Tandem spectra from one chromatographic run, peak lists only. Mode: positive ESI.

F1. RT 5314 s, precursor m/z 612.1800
149.0444:268 151.0407:57 167.0545:91 221.0835:312 222.0842:62 223.0801:122 239.0942:231 241.0908:95 281.0507:102 283.0472:96 285.0089:286 286.0087:144 287.0056:233 299.0609:178 300.0615:82 301.0581:177 355.0688:679 356.0693:372 357.0664:999 402.9808:158 417.0334:116 420.9919:127

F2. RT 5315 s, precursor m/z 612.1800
221.1291:42 281.0612:36 283.1678:54 355.0751:569 356.0909:371 357.1014:999 371.1548:46 373.1420:40 527.3071:36 552.4225:33 579.1894:81 593.8468:50 594.6976:97 595.5629:139

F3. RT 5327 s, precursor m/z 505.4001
151.1171:48 281.1329:63 282.0825:79 283.0628:162 319.3641:55 343.1707:74 347.0902:61 389.3604:55 407.4258:55 417.2923:92 427.3145:70 433.1841:48 444.2289:68 445.3672:258 447.3411:196 459.3372:48 469.4589:124 487.4331:999 488.3174:233 488.9999:157 496.9288:305 499.5154:58

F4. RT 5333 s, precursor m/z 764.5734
437.5072:116 565.3628:116 579.7563:166 590.9806:175 623.5791:282 648.7177:132 663.6562:168 679.5636:199 701.6339:148 704.4856:390 705.5698:198 706.7649:219 711.8279:131 714.6106:120 716.4854:178 720.6658:114 728.7976:275 730.0381:214 735.6150:128 742.1934:108 746.6842:999 747.6320:487

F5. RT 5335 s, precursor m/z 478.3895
263.9009:89 281.9098:56 304.9030:106 322.9138:333 360.8378:393 418.8532:99 419.8516:999 437.8656:52 478.3898:31

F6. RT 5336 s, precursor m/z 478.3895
309.2237:51 321.2760:54 357.2018:48 365.3778:52 391.3843:79 393.2614:78 394.3422:65 404.4181:76 415.4431:50 418.4599:205 419.3211:184 420.3653:127 421.3153:71 433.4819:70 434.4409:77 436.9760:50 442.4712:94 443.3997:51 447.3220:49 460.2999:999 461.3680:504 469.2664:80

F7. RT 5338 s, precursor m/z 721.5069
369.2851:105 384.3711:119 437.4840:82 451.3843:109 477.3796:85 501.8545:116 562.7104:81 595.5165:187 605.2133:94 647.5283:113 660.7972:178 661.6058:473 662.5157:155 663.3994:131 679.5465:123 685.7928:236 686.6732:113 687.6780:83 694.2250:84 702.7852:343 703.7711:999 704.7662:392

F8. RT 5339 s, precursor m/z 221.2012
109.0580:46 118.0047:49 137.0336:84 147.0139:38 148.9702:67 161.1829:276 163.1931:87 165.1346:181 175.1155:114 175.9836:48 179.2097:254 179.9768:31 193.1825:46 203.2010:999

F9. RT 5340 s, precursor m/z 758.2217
149.0446:392 167.0549:98 184.0729:999 221.0837:235 225.0425:195 239.0941:138 281.0505:308 285.0088:83 299.0611:623 341.0169:217 344.9763:106 355.0687:252 359.0276:447 415.0354:317 429.0883:92 475.0019:37

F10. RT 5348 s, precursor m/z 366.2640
138.1194:47 179.1216:51 207.1410:47 238.2812:44 251.0427:43 263.0415:56 265.2349:50 279.0574:82 292.2103:43 295.2604:81 304.2159:123 306.1656:253 307.2317:128 308.2202:86 311.2334:46 321.9982:59 323.2203:59 324.1733:111 331.3150:122 348.2688:999 349.3153:488 350.0878:42

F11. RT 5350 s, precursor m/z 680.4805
191.1695:55 395.8937:60 575.4966:59 591.6266:73 592.6081:99 593.7021:77 594.7639:243 595.5520:108 596.3292:91 602.6213:58 606.6415:104 619.6819:62 620.6567:225 621.7732:150 622.5984:120 624.4845:347 637.7224:68 645.0330:86 645.7737:128 662.0015:140 662.6754:999 663.5538:995

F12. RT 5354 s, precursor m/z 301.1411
109.1461:79 133.1210:93 149.1637:103 179.1815:55 186.2174:63 188.2285:105 200.0413:76 213.1145:277 216.0310:98 219.2726:177 226.0565:70 229.2480:120 240.2730:999 241.1002:74 242.2036:64 244.1002:94 245.1968:291 255.2544:192 259.2549:89 273.3344:176 283.2234:766 284.2096:238

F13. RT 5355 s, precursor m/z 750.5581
326.3017:83 364.3967:142 387.0519:284 390.3985:138 392.4411:107 517.2867:101 580.6946:100 609.6819:89 618.7244:88 626.7259:216 629.0356:83 630.8834:102 631.6972:202 665.6328:223 674.7275:87 690.5662:226 714.7092:131 715.6543:165 731.8949:136 732.8135:999 733.7224:270 742.2554:93

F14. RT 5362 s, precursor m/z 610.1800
149.0445:162 167.0550:57 221.0836:256 239.0943:169 281.0504:123 285.0090:279 296.3305:37 297.3337:41 299.0612:227 344.9755:54 352.3929:34 353.3964:52 355.0691:999 400.9839:104 415.0353:104 418.9944:79 591.6613:63

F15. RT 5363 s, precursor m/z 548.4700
106.8987:474 113.9723:461 133.0858:999 209.2515:388 229.0679:469 261.2968:523 293.9787:505 309.3214:493 315.8830:416 315.9128:547 324.3838:481 333.1169:517 422.1144:493

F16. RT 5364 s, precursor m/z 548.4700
311.1385:56 362.3052:164 380.3622:73 417.0189:67 460.5353:108 463.1436:96 471.3361:96 474.9227:110 475.5804:706 476.5064:58 488.4931:189 489.3738:163 490.2889:152 491.5429:99 504.4010:75 506.4611:61 512.6848:149 513.5931:144 530.0281:252 530.6281:836 531.4434:999 539.0519:98

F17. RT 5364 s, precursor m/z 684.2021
132.1379:89 149.0443:427 167.0548:129 221.0833:311 223.0624:53 225.0420:349 239.0940:234 266.9988:40 281.0499:113 285.0086:322 296.3293:62 299.0605:211 324.9844:75 341.0166:438 342.9970:34 355.0686:245 359.0272:999 400.9839:124 418.9943:92 429.0859:53 474.9992:30 552.6057:538

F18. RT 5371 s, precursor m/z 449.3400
109.1010:445 123.1161:505 149.0233:999 150.0267:796 151.1967:308 167.0584:315 201.0644:333 333.1901:326 366.1134:349 390.0290:360 417.8354:337

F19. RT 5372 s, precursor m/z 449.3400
98.9966:102 141.1342:528 142.1682:396 143.1858:96 149.0453:96 289.2580:174 290.2127:763 291.2368:665 307.2063:80 308.2378:152 309.2249:267 361.3142:92 364.2098:128 386.9484:120 389.3044:144 390.3328:77 391.3333:164 413.3764:82 431.4169:999 432.3885:277 433.2014:206 440.6873:98

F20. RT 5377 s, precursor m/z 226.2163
86.0757:341 123.1299:75 141.0959:229 150.0968:230 166.1075:999 167.1814:825 184.2174:40 208.1803:229 209.1805:142

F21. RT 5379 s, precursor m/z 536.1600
149.0445:384 167.0551:128 221.0838:92 223.0631:94 239.0941:70 281.0505:532 299.0612:999 320.9187:56 341.0170:78 344.9755:125 359.0277:164 415.0356:546 417.8561:130 451.8621:39 476.8691:308 503.1060:93

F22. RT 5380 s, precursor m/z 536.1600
281.0442:217 503.1479:364 517.7610:32 519.1666:999

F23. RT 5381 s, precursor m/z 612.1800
149.0444:237 151.0413:56 167.0550:59 221.0835:258 222.0839:78 223.0800:125 239.0940:158 241.0903:79 281.0498:98 283.0478:84 285.0086:238 286.0089:91 287.0059:198 299.0610:193 300.0608:83 301.0579:144 355.0686:636 356.0692:367 357.0663:999 402.9821:120 417.0335:112 420.9908:86

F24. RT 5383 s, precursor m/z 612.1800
220.9825:39 269.0289:33 281.0197:41 283.0800:53 355.0612:517 356.0913:371 357.0738:999 371.1665:34 373.2074:74 579.2311:102 593.9736:37 595.0843:145

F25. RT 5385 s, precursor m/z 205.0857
109.1044:155 123.0423:84 135.1747:213 146.9512:232 149.0697:999 159.0614:213 161.1457:133 163.1302:311 164.0000:608 173.0656:48 188.0711:362

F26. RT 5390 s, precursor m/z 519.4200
253.3156:50 255.1909:51 281.2204:153 313.2982:89 329.2784:48 387.2360:60 395.2672:49 431.4695:80 434.1429:66 435.3098:60 443.3870:72 445.3566:110 457.4703:82 459.4598:231 460.4495:103 461.4345:164 473.7093:84 475.4622:89 483.5450:115 501.5509:999 502.3270:233 503.2382:144

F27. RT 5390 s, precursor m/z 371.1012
106.9011:35 107.0847:34 123.0422:41 127.9285:32 132.1142:37 133.0855:97 149.0444:76 215.1097:33 240.0573:46 255.1195:39 266.9987:125 281.0461:50 285.0092:999 292.6821:34 299.0611:63 306.8336:35 352.0287:33 352.3933:141 353.2751:30 353.3962:52 355.0690:401

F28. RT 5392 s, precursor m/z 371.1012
259.1274:57 353.2609:75 355.0541:999

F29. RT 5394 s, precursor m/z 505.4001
281.1476:68 282.0627:56 283.0933:163 351.2931:43 375.4534:48 403.3744:62 413.3322:52 417.2230:168 418.3455:60 420.5071:74 431.3896:63 443.5027:67 445.3635:176 446.4473:46 447.3598:171 449.4445:80 459.4493:68 469.4615:78 487.4412:999 488.3889:183 489.2545:70 496.9411:200

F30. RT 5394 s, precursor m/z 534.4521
186.1506:97 288.9077:132 296.3283:136 300.3282:105 317.8676:99 320.9161:167 415.8608:589 416.8669:147 474.7528:191 474.8708:999 475.8737:188 492.8760:209

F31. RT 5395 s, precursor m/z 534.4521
306.1647:56 311.7141:50 384.1792:50 385.1623:104 415.8333:128 445.4245:75 447.4270:60 449.4081:76 450.1241:58 460.0844:113 474.1578:200 475.2378:324 477.4510:51 488.4403:72 492.4034:59 498.4641:63 499.3126:89 504.9508:116 516.4796:999 517.3472:814 518.2337:96 525.8002:88

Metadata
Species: Homo sapiens
MS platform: LTQ Orbitrap Velos
Material: primary lung fibroblasts
Treatment: icMERS-CoV infection
Method: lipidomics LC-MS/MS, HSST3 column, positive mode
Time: 0 h
Data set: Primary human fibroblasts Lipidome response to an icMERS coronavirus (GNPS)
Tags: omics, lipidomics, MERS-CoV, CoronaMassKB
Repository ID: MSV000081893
